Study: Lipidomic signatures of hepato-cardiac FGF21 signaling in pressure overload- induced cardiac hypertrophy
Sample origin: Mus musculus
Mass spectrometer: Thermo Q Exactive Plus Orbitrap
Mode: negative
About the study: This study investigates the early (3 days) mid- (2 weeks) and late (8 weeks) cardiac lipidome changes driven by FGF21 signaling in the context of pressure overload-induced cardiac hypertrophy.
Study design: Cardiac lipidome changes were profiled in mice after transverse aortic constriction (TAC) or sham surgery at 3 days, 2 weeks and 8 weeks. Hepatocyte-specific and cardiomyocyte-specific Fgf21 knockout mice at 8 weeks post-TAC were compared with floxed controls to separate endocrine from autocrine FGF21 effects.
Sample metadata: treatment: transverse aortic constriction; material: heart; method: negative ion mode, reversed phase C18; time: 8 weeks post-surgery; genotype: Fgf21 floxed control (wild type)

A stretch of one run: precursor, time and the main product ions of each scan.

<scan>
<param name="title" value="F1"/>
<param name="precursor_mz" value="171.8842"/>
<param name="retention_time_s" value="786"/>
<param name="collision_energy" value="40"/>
<peak_mz>58.028 59.012 61.987 70.885 112.075 120.161 125.891 128.107 130.086 154.086 171.884</peak_mz>
<RelativeIntensity>4006 204 6991 145 2066 188 9999 2517 8402 1953 546</RelativeIntensity>
</scan>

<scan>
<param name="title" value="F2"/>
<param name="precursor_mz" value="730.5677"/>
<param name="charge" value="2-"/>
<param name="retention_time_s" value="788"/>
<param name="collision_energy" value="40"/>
<peak_mz>140.011 143.780 171.489 240.511 281.248 282.252 283.255 310.286 437.989 447.308 465.316 466.321 582.075 684.614 730.569 1380.502</peak_mz>
<RelativeIntensity>480 276 282 265 7480 8778 4668 328 334 382 666 489 332 729 9999 385</RelativeIntensity>
</scan>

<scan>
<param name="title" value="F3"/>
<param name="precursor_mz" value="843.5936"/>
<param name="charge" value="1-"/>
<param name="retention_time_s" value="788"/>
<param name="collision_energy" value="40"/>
<peak_mz>78.958 80.089 99.924 100.932 115.919 116.927 158.974 168.042 260.955 578.107 783.643</peak_mz>
<RelativeIntensity>4238 145 285 244 9999 363 2263 729 156 176 2778</RelativeIntensity>
</scan>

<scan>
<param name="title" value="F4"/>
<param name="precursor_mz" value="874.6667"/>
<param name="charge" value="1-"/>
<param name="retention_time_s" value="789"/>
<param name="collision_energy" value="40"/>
<peak_mz>61.987 78.958 168.043 797.658</peak_mz>
<RelativeIntensity>9999 808 190 599</RelativeIntensity>
</scan>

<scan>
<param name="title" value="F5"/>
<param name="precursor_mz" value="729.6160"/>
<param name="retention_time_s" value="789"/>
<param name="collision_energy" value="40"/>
<peak_mz>78.958 140.011 222.915 281.249 282.251 283.264 284.270 446.300 465.321 683.608</peak_mz>
<RelativeIntensity>2741 828 414 9999 8388 519 641 520 555 586</RelativeIntensity>
</scan>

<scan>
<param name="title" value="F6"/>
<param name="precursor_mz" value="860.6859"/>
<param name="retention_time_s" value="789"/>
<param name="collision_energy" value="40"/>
<peak_mz>78.958 80.962 96.968 99.924 100.932 115.919 116.920 116.927 132.922 158.975 159.975 168.042 169.046 170.047 281.247 798.656 799.659 800.667</peak_mz>
<RelativeIntensity>9999 1100 109 151 185 9418 1943 329 130 2071 507 1666 383 339 201 309 411 4980</RelativeIntensity>
</scan>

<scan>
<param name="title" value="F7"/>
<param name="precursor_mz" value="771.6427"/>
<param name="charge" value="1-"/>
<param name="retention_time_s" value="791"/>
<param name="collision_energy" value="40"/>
<peak_mz>78.958 96.968 168.042 771.641</peak_mz>
<RelativeIntensity>9999 130 1792 4304</RelativeIntensity>
</scan>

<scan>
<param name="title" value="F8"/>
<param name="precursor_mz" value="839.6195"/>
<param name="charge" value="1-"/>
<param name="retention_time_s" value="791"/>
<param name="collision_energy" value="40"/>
<peak_mz>115.919 116.927 144.915 158.974 190.207 307.717 386.884 632.037 765.987</peak_mz>
<RelativeIntensity>9999 337 227 2472 224 273 249 233 255</RelativeIntensity>
</scan>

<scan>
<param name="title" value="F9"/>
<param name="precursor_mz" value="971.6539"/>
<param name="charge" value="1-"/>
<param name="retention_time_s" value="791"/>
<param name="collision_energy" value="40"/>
<peak_mz>99.925 100.932 115.919 116.927 158.974 264.085 532.346</peak_mz>
<RelativeIntensity>255 171 9999 253 3000 156 152</RelativeIntensity>
</scan>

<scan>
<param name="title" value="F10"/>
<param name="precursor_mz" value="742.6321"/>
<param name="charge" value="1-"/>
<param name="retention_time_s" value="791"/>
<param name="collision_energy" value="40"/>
<peak_mz>61.987 70.972 210.064 279.233 297.674 325.689 680.081</peak_mz>
<RelativeIntensity>9999 103 108 156 115 102 129</RelativeIntensity>
</scan>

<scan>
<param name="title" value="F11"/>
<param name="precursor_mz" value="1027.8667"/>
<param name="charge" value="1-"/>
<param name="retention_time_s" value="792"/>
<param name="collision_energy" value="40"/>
<peak_mz>130.930 325.187 326.190 383.850 699.608 874.178 981.850</peak_mz>
<RelativeIntensity>4802 9999 5239 4626 6035 4807 8236</RelativeIntensity>
</scan>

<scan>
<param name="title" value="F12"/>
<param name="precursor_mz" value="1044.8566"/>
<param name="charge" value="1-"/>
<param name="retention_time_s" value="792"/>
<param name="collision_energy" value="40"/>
<peak_mz>125.145 167.128 234.016 258.900 278.167</peak_mz>
<RelativeIntensity>9999 7792 8227 8632 8334</RelativeIntensity>
</scan>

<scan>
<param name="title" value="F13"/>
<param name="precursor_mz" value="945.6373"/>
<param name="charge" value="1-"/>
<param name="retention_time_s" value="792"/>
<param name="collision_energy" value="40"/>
<peak_mz>99.924 100.932 115.919 116.927 132.922 158.974 891.456</peak_mz>
<RelativeIntensity>278 247 9999 267 136 3017 101</RelativeIntensity>
</scan>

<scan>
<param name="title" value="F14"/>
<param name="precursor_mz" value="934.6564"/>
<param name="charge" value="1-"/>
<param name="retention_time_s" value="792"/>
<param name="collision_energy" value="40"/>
<peak_mz>74.046 78.957 168.042 265.796 283.240 290.976 327.235 339.328 345.400 353.823 720.554 866.947 871.931 874.636</peak_mz>
<RelativeIntensity>2047 9999 1817 1826 2491 1949 6352 5790 1846 1705 1832 2060 1921 2981</RelativeIntensity>
</scan>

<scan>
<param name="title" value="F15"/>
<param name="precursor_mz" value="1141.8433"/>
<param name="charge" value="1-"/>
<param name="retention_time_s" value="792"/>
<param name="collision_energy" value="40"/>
<peak_mz>97.931 99.924 100.932 113.925 115.919 116.927 158.975 224.088 333.181 546.619 697.903 842.673</peak_mz>
<RelativeIntensity>103 583 123 189 9999 374 2595 117 121 128 116 114</RelativeIntensity>
</scan>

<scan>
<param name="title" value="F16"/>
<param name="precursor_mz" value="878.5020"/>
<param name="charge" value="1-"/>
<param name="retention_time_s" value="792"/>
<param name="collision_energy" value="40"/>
<peak_mz>61.987 78.958 119.020 165.038 168.940 196.894 222.831 283.266 327.232 776.722 818.451</peak_mz>
<RelativeIntensity>3108 9999 2783 2333 2345 5024 2624 5219 3337 3676 3642</RelativeIntensity>
</scan>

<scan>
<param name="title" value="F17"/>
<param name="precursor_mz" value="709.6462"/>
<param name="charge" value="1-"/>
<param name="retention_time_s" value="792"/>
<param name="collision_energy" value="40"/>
<peak_mz>224.094 261.967 308.150 364.215 443.237 493.804</peak_mz>
<RelativeIntensity>9999 6430 7011 7084 6210 6313</RelativeIntensity>
</scan>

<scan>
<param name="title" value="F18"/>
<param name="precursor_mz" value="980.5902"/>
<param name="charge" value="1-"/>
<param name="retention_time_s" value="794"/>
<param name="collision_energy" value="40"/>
<peak_mz>78.957 89.924 90.922 90.932 91.930 93.946 107.925 146.923 147.920 149.936 192.927 193.926 381.188 547.099 874.552 928.915</peak_mz>
<RelativeIntensity>5683 1261 3877 8525 9999 3615 1044 2425 1308 9452 1714 6010 990 1394 2629 1107</RelativeIntensity>
</scan>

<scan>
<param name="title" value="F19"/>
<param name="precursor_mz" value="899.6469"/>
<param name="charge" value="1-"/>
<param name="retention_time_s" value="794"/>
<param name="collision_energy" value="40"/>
<peak_mz>68.994 78.958 112.984 115.920 141.185 507.432 619.341 847.805</peak_mz>
<RelativeIntensity>1024 1111 9999 911 774 1050 965 889</RelativeIntensity>
</scan>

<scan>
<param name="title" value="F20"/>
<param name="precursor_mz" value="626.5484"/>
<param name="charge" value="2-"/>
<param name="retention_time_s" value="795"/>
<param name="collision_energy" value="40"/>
<peak_mz>87.061 103.257 155.510 176.221 202.595 213.629 237.320 307.264 409.381 670.493 718.912 743.990 1052.805</peak_mz>
<RelativeIntensity>6738 6738 7323 7431 8007 8002 7641 8246 9223 8285 8651 7831 9999</RelativeIntensity>
</scan>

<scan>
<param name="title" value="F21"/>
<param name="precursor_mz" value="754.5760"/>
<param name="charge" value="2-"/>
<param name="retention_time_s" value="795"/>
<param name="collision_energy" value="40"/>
<peak_mz>140.011 163.015 196.037 279.233 295.300 307.263 309.279 335.296 474.334 492.345 754.577</peak_mz>
<RelativeIntensity>329 121 286 9999 282 662 100 239 219 627 4956</RelativeIntensity>
</scan>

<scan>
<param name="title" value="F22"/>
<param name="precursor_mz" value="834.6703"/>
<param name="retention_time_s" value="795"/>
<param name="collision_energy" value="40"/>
<peak_mz>78.958 80.115 80.962 168.042 169.046 212.982 255.233 283.264 290.857 295.726 311.296 341.109 508.338 772.644 773.643 774.635</peak_mz>
<RelativeIntensity>9740 180 1145 1660 363 160 2014 9999 157 171 1256 173 348 387 658 5615</RelativeIntensity>
</scan>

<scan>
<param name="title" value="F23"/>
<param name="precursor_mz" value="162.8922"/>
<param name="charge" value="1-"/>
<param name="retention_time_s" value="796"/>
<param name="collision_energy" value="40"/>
<peak_mz>68.994 69.982 92.994 94.993 96.094 114.999 116.920 116.927 118.992 119.049 142.992 143.011 145.890 150.915 162.893</peak_mz>
<RelativeIntensity>184 94 1781 98 73 116 495 71 415 106 774 116 591 71 9999</RelativeIntensity>
</scan>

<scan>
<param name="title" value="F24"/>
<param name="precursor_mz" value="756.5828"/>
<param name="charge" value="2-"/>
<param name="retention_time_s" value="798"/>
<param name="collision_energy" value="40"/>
<peak_mz>140.011 163.016 196.038 279.233 280.236 281.240 283.264 286.845 295.301 296.304 352.852 492.345 493.349 494.353 653.672 756.584 760.403 1476.686</peak_mz>
<RelativeIntensity>450 182 435 7948 8490 3098 244 171 287 234 165 202 451 522 185 9999 211 206</RelativeIntensity>
</scan>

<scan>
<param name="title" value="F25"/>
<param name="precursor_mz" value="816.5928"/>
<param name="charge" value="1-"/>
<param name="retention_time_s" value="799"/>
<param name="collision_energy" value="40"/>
<peak_mz>78.958 115.919 116.920 158.974 182.018 184.993 283.245 327.234 471.841 506.364 535.193 567.321 816.597</peak_mz>
<RelativeIntensity>3581 9726 2298 2118 1307 1592 2768 9999 1583 2206 1457 1423 4611</RelativeIntensity>
</scan>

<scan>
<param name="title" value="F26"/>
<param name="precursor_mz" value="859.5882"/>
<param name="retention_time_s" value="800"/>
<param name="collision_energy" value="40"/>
<peak_mz>78.958 80.962 96.968 99.925 100.932 115.919 116.928 122.984 158.975 168.042 169.046 206.849 226.100 446.044 797.645 798.656 799.663 843.663</peak_mz>
<RelativeIntensity>9999 395 156 192 167 4787 171 154 1219 1705 264 104 103 103 232 581 6425 115</RelativeIntensity>
</scan>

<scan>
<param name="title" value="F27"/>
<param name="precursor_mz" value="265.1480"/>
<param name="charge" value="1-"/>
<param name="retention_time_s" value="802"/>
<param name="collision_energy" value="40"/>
<peak_mz>68.994 96.959 116.994 128.995 140.995 176.996 178.991 204.990 206.123 216.990 224.998 244.984 265.148</peak_mz>
<RelativeIntensity>202 9999 211 234 251 284 651 484 208 922 413 701 7641</RelativeIntensity>
</scan>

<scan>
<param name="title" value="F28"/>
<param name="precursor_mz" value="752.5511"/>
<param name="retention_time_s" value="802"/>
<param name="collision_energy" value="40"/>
<peak_mz>115.919 158.974 513.932 611.986</peak_mz>
<RelativeIntensity>9999 2956 526 436</RelativeIntensity>
</scan>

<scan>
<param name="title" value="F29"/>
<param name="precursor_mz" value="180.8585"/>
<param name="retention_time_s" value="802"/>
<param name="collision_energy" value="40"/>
<peak_mz>68.994 79.956 92.992 94.992 130.991 132.989 136.983 139.075 140.995 160.986 161.001 163.887 164.895 180.858</peak_mz>
<RelativeIntensity>281 470 510 175 88 113 482 89 163 90 233 739 319 9999</RelativeIntensity>
</scan>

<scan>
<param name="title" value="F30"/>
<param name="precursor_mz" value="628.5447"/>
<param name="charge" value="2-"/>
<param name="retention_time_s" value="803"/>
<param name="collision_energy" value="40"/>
<peak_mz>88.393 108.451 119.569 123.554 138.537 176.197 232.473 349.812 417.995 635.430 1056.305</peak_mz>
<RelativeIntensity>6987 7963 7577 7734 8510 8446 8271 7626 8315 7704 9999</RelativeIntensity>
</scan>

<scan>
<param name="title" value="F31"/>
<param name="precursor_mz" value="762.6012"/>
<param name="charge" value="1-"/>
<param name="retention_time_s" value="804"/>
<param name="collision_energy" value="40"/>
<peak_mz>55.915 61.987 226.806 328.030 656.760 745.820 750.822</peak_mz>
<RelativeIntensity>216 9999 219 229 226 232 247</RelativeIntensity>
</scan>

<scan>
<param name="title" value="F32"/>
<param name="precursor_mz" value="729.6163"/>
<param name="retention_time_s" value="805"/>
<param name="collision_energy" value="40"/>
<peak_mz>72.970 107.071 249.732 571.956</peak_mz>
<RelativeIntensity>8256 8202 9423 9999</RelativeIntensity>
</scan>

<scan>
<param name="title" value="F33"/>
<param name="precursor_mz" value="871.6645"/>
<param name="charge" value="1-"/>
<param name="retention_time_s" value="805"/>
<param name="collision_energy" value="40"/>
<peak_mz>61.987 62.033 78.958 115.920 156.894 165.058 168.042 168.211 341.269 722.199 811.667</peak_mz>
<RelativeIntensity>9999 127 798 381 108 132 186 116 129 177 331</RelativeIntensity>
</scan>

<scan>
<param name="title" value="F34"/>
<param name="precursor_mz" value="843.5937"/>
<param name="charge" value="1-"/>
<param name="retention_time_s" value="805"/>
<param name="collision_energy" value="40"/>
<peak_mz>61.987 78.957 95.891 99.924 100.932 104.135 115.919 138.951 158.975 159.800 362.867 471.991 687.612 721.969 783.636</peak_mz>
<RelativeIntensity>298 848 230 284 294 218 9999 240 2522 210 263 255 232 242 402</RelativeIntensity>
</scan>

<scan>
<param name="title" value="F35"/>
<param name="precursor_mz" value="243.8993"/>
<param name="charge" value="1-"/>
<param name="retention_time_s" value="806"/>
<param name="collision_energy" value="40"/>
<peak_mz>61.987 119.922 151.913 159.893 197.906 200.851 243.900</peak_mz>
<RelativeIntensity>9999 164 279 475 1990 125 1701</RelativeIntensity>
</scan>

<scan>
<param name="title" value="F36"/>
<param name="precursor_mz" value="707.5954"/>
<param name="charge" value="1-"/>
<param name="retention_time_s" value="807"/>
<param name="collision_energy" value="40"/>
<peak_mz>61.987</peak_mz>
<RelativeIntensity>9999</RelativeIntensity>
</scan>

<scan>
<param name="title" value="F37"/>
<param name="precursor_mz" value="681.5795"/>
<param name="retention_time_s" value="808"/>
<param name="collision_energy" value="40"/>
<peak_mz>61.987 96.511</peak_mz>
<RelativeIntensity>9999 118</RelativeIntensity>
</scan>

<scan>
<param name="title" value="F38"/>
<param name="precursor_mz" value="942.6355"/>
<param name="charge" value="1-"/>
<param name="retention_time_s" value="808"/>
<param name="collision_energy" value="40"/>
<peak_mz>77.057 93.964 115.919 158.974 183.049 208.081 227.020 304.983 355.674 410.962 434.510 533.428 538.932</peak_mz>
<RelativeIntensity>318 320 9999 2168 319 392 316 369 318 420 332 428 331</RelativeIntensity>
</scan>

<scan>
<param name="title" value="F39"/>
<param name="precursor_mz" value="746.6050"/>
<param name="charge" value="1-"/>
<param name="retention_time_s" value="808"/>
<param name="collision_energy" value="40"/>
<peak_mz>61.987 283.264 486.506 642.846</peak_mz>
<RelativeIntensity>9999 788 234 236</RelativeIntensity>
</scan>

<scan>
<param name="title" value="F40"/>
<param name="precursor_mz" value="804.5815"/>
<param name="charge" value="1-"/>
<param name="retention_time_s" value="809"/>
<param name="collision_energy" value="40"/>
<peak_mz>76.941 78.958 115.919 123.957 178.910</peak_mz>
<RelativeIntensity>1914 4143 9999 2092 2131</RelativeIntensity>
</scan>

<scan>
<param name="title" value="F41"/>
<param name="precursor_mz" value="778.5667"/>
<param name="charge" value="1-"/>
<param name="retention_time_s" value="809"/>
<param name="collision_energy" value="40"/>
<peak_mz>61.987 99.924 103.094 115.919 158.974 163.033 183.831 255.235 303.235</peak_mz>
<RelativeIntensity>830 536 402 9999 1955 413 376 395 525</RelativeIntensity>
</scan>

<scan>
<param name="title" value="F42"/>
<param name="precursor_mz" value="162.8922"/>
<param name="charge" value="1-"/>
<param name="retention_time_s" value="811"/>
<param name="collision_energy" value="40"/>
<peak_mz>52.975 68.994 91.018 92.994 94.993 114.999 116.920 118.991 119.013 121.040 135.044 137.958 142.992 145.889 162.893</peak_mz>
<RelativeIntensity>63 99 142 1248 90 73 363 283 75 73 91 56 568 707 9999</RelativeIntensity>
</scan>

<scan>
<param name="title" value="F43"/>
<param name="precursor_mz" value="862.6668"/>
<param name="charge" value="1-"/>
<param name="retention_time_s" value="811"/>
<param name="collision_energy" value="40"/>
<peak_mz>61.987 78.958 115.919 168.042 785.659 862.664</peak_mz>
<RelativeIntensity>9999 892 144 138 617 154</RelativeIntensity>
</scan>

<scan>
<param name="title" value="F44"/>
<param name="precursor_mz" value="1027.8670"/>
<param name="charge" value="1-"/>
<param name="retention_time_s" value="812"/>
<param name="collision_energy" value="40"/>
<peak_mz>78.893 115.919 124.153 325.182 699.609 756.838 954.479 981.858</peak_mz>
<RelativeIntensity>3479 9999 3779 4521 5947 4133 5141 7670</RelativeIntensity>
</scan>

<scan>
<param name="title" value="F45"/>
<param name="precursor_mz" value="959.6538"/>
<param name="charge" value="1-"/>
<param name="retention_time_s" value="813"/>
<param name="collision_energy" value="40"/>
<peak_mz>99.924 100.932 115.919 116.927 132.922 158.974</peak_mz>
<RelativeIntensity>214 172 9999 230 144 2834</RelativeIntensity>
</scan>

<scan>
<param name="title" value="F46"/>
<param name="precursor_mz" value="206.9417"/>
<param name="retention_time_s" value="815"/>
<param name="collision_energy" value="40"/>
<peak_mz>68.994 75.001 79.956 92.994 116.994 118.992 136.985 143.049 148.899 160.885 161.884 162.982 164.895 166.992 171.881 174.860 186.998 206.942</peak_mz>
<RelativeIntensity>260 253 235 738 980 855 233 595 368 2457 296 1147 9999 1070 323 8110 1115 1311</RelativeIntensity>
</scan>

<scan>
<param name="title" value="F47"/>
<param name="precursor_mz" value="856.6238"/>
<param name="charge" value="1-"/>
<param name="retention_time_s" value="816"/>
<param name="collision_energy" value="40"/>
<peak_mz>78.958 106.124 210.950 283.243 327.234 421.328 468.425 501.897 546.390 548.332 856.622</peak_mz>
<RelativeIntensity>4792 2044 1942 4087 9999 2263 2398 2438 3488 2269 4736</RelativeIntensity>
</scan>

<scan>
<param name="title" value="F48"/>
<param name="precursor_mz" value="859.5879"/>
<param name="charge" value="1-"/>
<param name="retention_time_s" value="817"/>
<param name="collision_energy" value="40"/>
<peak_mz>61.987 78.103 78.958 115.919 158.975 168.043 174.951 305.719 306.747 341.686 799.674</peak_mz>
<RelativeIntensity>435 225 2041 9999 2475 465 236 234 264 259 1182</RelativeIntensity>
</scan>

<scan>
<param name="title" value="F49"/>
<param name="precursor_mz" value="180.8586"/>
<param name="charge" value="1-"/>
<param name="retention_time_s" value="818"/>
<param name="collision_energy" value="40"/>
<peak_mz>62.901 62.979 68.994 79.956 92.992 94.993 104.097 127.996 132.990 136.983 138.107 140.995 160.986 161.001 163.887 164.895 180.858</peak_mz>
<RelativeIntensity>83 100 264 467 659 168 88 81 234 912 87 191 135 250 871 562 9999</RelativeIntensity>
</scan>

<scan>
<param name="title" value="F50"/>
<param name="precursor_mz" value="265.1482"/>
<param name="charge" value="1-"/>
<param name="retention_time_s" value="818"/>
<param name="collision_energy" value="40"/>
<peak_mz>55.002 68.994 74.023 79.955 96.959 112.985 116.995 128.994 156.989 176.995 178.991 197.004 204.991 205.009 210.768 216.989 244.984 265.148</peak_mz>
<RelativeIntensity>202 230 195 349 9999 220 206 345 248 247 324 235 238 200 199 846 814 7558</RelativeIntensity>
</scan>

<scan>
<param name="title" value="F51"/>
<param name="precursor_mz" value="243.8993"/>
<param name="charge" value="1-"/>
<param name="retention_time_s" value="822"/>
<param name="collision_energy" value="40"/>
<peak_mz>61.987 119.922 151.912 159.893 197.906 243.900</peak_mz>
<RelativeIntensity>9999 183 233 400 2143 1842</RelativeIntensity>
</scan>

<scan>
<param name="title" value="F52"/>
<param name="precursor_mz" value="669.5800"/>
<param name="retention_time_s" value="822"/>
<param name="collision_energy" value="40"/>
<peak_mz>61.987 76.314 79.474 90.129 96.703 98.203 101.861 115.097 191.692</peak_mz>
<RelativeIntensity>9999 150 143 140 154 132 166 154 148</RelativeIntensity>
</scan>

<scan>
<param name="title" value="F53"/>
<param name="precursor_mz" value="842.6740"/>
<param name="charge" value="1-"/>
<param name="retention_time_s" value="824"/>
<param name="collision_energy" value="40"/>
<peak_mz>59.012 71.012 85.028 89.023 101.023 101.029 113.023 119.034 131.034 143.034 161.045 179.055 194.823 353.346 378.376 532.654 634.617 796.670</peak_mz>
<RelativeIntensity>7338 5190 798 4860 4284 779 2250 2822 718 1189 825 1594 750 797 1814 622 8305 9999</RelativeIntensity>
</scan>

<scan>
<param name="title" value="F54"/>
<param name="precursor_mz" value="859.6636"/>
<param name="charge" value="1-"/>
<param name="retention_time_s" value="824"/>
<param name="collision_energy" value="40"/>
<peak_mz>61.987 78.958 109.146 115.919 158.974 168.043 263.904 436.344 445.495 625.698 799.672</peak_mz>
<RelativeIntensity>9999 7597 129 3654 678 1694 126 147 140 168 4821</RelativeIntensity>
</scan>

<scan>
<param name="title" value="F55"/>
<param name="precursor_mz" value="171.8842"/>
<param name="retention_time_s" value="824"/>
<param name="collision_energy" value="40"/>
<peak_mz>58.028 61.987 93.972 94.984 109.143 112.075 118.020 125.891 128.107 130.086 139.892 154.086 155.887 171.883</peak_mz>
<RelativeIntensity>4228 6869 149 154 160 2020 132 9999 2763 8036 205 1976 163 825</RelativeIntensity>
</scan>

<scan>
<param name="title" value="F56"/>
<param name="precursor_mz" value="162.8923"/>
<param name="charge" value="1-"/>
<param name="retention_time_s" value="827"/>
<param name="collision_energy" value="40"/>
<peak_mz>68.994 70.103 91.017 92.994 114.999 116.920 118.992 119.049 142.991 145.889 162.893</peak_mz>
<RelativeIntensity>169 68 66 965 62 297 222 69 439 735 9999</RelativeIntensity>
</scan>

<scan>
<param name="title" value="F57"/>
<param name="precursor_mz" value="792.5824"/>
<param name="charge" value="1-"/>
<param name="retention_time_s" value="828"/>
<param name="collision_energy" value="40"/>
<peak_mz>61.986 103.995 115.919 158.974 196.929 272.146 383.712 492.776 775.845</peak_mz>
<RelativeIntensity>535 617 9999 1990 696 572 646 640 749</RelativeIntensity>
</scan>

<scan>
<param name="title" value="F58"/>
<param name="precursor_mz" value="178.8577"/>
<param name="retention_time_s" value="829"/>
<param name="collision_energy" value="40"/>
<peak_mz>90.997 92.994 111.004 116.920 130.992 134.987 135.044 158.987 159.006 160.019 161.885 162.893 178.858</peak_mz>
<RelativeIntensity>568 651 202 227 417 589 161 150 179 112 3303 2192 9999</RelativeIntensity>
</scan>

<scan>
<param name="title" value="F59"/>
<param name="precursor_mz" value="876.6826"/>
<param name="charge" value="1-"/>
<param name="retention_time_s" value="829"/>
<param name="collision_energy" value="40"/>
<peak_mz>61.987 78.958 168.042 359.844 799.672 876.677</peak_mz>
<RelativeIntensity>9999 842 202 116 607 189</RelativeIntensity>
</scan>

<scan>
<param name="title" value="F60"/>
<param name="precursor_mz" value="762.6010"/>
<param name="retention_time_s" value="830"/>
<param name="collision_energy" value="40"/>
<peak_mz>61.987 121.113 127.032 391.280 611.470</peak_mz>
<RelativeIntensity>9999 147 141 151 160</RelativeIntensity>
</scan>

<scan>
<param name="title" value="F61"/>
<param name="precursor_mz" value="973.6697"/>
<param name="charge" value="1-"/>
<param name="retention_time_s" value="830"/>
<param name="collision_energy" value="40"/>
<peak_mz>99.924 100.932 115.919 116.927 158.974 328.939</peak_mz>
<RelativeIntensity>230 225 9999 437 3137 100</RelativeIntensity>
</scan>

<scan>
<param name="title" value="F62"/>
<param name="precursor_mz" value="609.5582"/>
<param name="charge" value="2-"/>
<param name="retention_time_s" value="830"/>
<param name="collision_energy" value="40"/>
<peak_mz>92.761 94.661 113.477 181.028 228.548 258.786 261.592 279.314 320.818 396.697 449.432 449.497 481.536 499.450 563.551 801.674 1010.313 1156.827</peak_mz>
<RelativeIntensity>3750 3349 3410 3637 4384 3408 3410 3222 3447 3684 4213 3257 4655 4292 9999 4770 3706 4353</RelativeIntensity>
</scan>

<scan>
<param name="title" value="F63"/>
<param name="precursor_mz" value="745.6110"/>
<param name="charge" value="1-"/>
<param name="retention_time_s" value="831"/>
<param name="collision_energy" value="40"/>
<peak_mz>61.987 104.932 256.177 369.003 464.421 650.995 659.482 699.608</peak_mz>
<RelativeIntensity>9999 1742 1788 1883 1940 2158 2228 3645</RelativeIntensity>
</scan>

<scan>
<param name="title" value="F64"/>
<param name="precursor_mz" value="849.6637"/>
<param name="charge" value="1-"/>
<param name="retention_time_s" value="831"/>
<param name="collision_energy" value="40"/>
<peak_mz>78.958 168.042 188.861 274.115 276.994 399.931 402.190 626.150 653.602 717.877 778.462 799.672</peak_mz>
<RelativeIntensity>9999 2447 244 209 268 260 258 265 280 323 272 5585</RelativeIntensity>
</scan>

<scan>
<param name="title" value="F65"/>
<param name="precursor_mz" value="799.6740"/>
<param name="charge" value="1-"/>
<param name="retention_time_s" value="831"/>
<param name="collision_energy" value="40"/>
<peak_mz>78.958 96.968 168.042 799.672</peak_mz>
<RelativeIntensity>9999 130 1783 4213</RelativeIntensity>
</scan>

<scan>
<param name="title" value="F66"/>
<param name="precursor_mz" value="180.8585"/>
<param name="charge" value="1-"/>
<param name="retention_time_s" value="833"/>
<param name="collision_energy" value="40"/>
<peak_mz>55.014 61.087 68.994 79.956 92.992 94.992 115.919 130.991 132.989 136.982 137.072 140.995 160.985 161.002 163.887 164.895 180.858</peak_mz>
<RelativeIntensity>71 77 335 485 343 175 109 125 150 496 91 161 171 245 871 379 9999</RelativeIntensity>
</scan>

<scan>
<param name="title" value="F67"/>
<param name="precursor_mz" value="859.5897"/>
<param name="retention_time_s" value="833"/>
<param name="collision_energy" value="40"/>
<peak_mz>78.958 96.968 115.919 122.984 168.042 799.672</peak_mz>
<RelativeIntensity>9999 139 376 112 2267 7084</RelativeIntensity>
</scan>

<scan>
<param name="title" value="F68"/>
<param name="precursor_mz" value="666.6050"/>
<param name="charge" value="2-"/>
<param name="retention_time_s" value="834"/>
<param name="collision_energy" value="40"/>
<peak_mz>115.919 122.395 205.103 253.216 268.255 321.316 357.826 364.359 388.014 620.601 634.576</peak_mz>
<RelativeIntensity>757 654 701 671 1118 848 769 1922 752 9999 768</RelativeIntensity>
</scan>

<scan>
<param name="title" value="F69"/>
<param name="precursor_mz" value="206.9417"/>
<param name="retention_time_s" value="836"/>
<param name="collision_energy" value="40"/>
<peak_mz>75.002 79.956 92.994 116.994 118.992 143.011 143.049 148.899 160.885 161.885 162.091 162.982 164.895 166.992 171.881 174.860 186.998 206.942</peak_mz>
<RelativeIntensity>322 299 726 669 1036 164 572 379 3313 207 173 1273 9999 857 226 7504 826 1356</RelativeIntensity>
</scan>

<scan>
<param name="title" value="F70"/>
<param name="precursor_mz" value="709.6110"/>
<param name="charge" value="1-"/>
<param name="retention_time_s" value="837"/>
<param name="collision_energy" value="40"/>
<peak_mz>61.987</peak_mz>
<RelativeIntensity>9999</RelativeIntensity>
</scan>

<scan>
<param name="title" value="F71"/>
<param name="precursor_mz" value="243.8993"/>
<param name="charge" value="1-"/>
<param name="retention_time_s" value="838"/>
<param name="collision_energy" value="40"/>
<peak_mz>61.987 119.922 151.913 159.893 197.906 243.900</peak_mz>
<RelativeIntensity>9999 192 235 281 2137 2110</RelativeIntensity>
</scan>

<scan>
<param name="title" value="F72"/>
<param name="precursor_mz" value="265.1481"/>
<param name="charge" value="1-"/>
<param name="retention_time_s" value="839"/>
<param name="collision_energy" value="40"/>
<peak_mz>51.081 79.956 85.955 96.959 125.084 128.994 161.001 176.996 178.991 197.002 204.991 216.990 224.997 244.985 245.025 265.148</peak_mz>
<RelativeIntensity>200 286 189 9999 191 259 250 482 503 289 507 1069 402 794 283 8520</RelativeIntensity>
</scan>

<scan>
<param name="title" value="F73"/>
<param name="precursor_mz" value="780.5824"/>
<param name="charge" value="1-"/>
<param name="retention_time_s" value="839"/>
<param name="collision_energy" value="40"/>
<peak_mz>61.987 74.060 99.924 100.932 115.919 116.927 158.974 162.205 312.738 322.746 438.523 586.776</peak_mz>
<RelativeIntensity>365 310 673 350 9999 584 1776 293 301 356 291 360</RelativeIntensity>
</scan>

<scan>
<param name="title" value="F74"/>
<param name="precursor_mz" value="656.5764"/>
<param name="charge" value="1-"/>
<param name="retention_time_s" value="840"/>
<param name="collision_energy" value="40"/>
<peak_mz>51.976 106.968 132.835 310.220 462.299</peak_mz>
<RelativeIntensity>7782 8876 8734 9408 9999</RelativeIntensity>
</scan>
